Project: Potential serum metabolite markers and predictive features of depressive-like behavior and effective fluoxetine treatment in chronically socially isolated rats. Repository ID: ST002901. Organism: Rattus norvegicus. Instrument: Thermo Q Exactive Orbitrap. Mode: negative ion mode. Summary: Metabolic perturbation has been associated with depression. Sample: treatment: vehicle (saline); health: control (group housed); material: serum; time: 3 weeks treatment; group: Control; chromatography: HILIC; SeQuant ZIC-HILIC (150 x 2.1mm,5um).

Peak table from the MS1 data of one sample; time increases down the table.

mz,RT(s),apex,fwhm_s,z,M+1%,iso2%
86.000,19,2.7e5,28,-,-,-
83.026,22,9.1e4,48,-,-,-
87.009,29,2.5e5,25,-,-,-
94.926,33,5.3e4,17,-,-,-
89.035,33,1.1e4,14,-,-,-
90.028,36,2.7e5,14,-,-,-
61.990,36,9.3e3,24,-,-,-
89.022,43,6.4e4,27,-,-,-
89.028,43,5.0e4,17,-,-,-
267.144,54,2.5e5,10,-,-,-
250.145,54,4.2e4,23,-,-,-
240.979,54,2.4e4,20,-,-,-
209.119,57,3.1e5,17,-,-,-
233.155,57,2.1e5,13,1,18,-
110.977,57,2.0e5,17,-,-,-
162.983,57,1.4e5,17,-,-,-
379.215,57,1.0e5,20,-,-,-
213.150,57,4.0e4,30,-,-,-
138.021,60,5.6e5,20,-,-,-
137.098,60,5.0e5,17,-,-,-
121.031,60,4.7e5,13,-,-,-
153.057,60,4.2e5,17,-,-,-
257.176,60,3.6e5,13,-,-,-
435.275,60,3.5e5,17,-,-,-
183.103,60,1.8e5,20,-,-,-
475.307,60,1.8e5,17,-,-,-
169.088,60,1.7e5,20,-,-,-
477.322,60,1.7e5,20,-,-,-
313.165,60,1.6e5,17,-,-,-
157.052,60,1.5e5,17,-,-,-
158.083,60,1.4e5,13,-,-,-
283.192,60,1.3e5,20,-,-,-
387.194,60,1.2e5,13,-,-,-
389.270,60,1.2e5,17,-,-,-
269.176,60,1.1e5,17,-,-,-
193.088,60,9.9e4,27,-,-,-
109.067,60,9.9e4,27,-,-,-
211.135,60,9.9e4,20,-,-,-
139.114,60,9.5e4,17,-,-,-
237.114,60,8.5e4,23,-,-,-
155.072,60,8.3e4,27,-,-,-
194.083,60,7.5e4,20,-,-,-
449.292,60,7.0e4,23,-,-,-
161.024,60,6.0e4,17,-,-,-
505.355,60,5.3e4,27,-,-,-
271.192,60,5.1e4,17,-,-,-
113.026,60,4.8e4,17,-,-,-
291.066,63,5.3e5,13,-,-,-
132.869,63,3.8e5,13,-,-,-
86.000,63,3.4e5,10,-,-,-
126.937,63,3.4e5,13,-,-,-
116.909,63,3.1e5,13,-,-,-
66.010,63,3.1e5,10,-,-,-
118.905,63,3.0e5,17,-,-,-
92.035,63,2.4e5,13,-,-,-
134.866,63,2.4e5,13,-,-,-
231.932,63,2.3e5,17,-,-,-
96.010,63,2.2e5,20,-,-,-
128.934,63,2.1e5,17,-,-,-
75.009,63,2.0e5,13,-,-,-
179.055,63,1.3e5,13,-,-,-
120.903,63,8.9e4,20,-,-,-
193.026,67,1.8e5,13,-,-,-
135.972,67,1.1e5,17,-,-,-
183.006,67,1.1e5,17,-,-,-
119.948,67,3.7e4,14,-,-,-
311.223,70,5.3e5,10,-,-,-
141.130,70,5.1e5,14,-,-,-
218.104,70,4.9e5,24,1,12,-
256.065,70,2.3e5,14,-,-,-
146.967,70,1.0e5,17,-,-,-
420.099,70,5.9e4,14,-,-,-
254.080,70,5.8e4,17,-,-,-
422.095,70,4.4e4,10,-,-,-
204.125,70,3.6e4,17,-,-,-
151.052,70,2.9e4,24,-,-,-
187.135,74,5.7e5,14,-,-,-
221.082,74,4.2e5,27,-,-,-
157.088,74,3.2e5,10,-,-,-
371.199,74,2.2e5,10,-,-,-
185.083,74,1.8e5,17,-,-,-
281.099,74,1.5e5,17,1,10,-
172.041,74,1.1e5,20,-,-,-
333.207,74,9.0e4,14,-,-,-
447.118,74,5.3e4,14,-,-,-
430.127,74,5.3e4,17,-,-,-
449.114,74,1.8e4,14,-,-,-
141.925,74,1.5e4,17,-,-,-
161.915,74,1.4e4,14,-,-,-
136.993,74,9.0e3,14,-,-,-
271.228,77,5.7e5,10,-,-,-
159.104,77,5.6e5,14,-,-,-
229.145,77,5.3e5,10,-,-,-
195.031,77,4.0e5,21,-,-,-
181.088,77,3.0e5,10,-,-,-
451.270,77,1.7e5,17,-,-,-
171.067,77,1.5e5,24,-,-,-
179.072,77,1.2e5,14,-,-,-
215.130,77,1.0e5,14,-,-,-
208.066,77,3.1e4,14,-,-,-
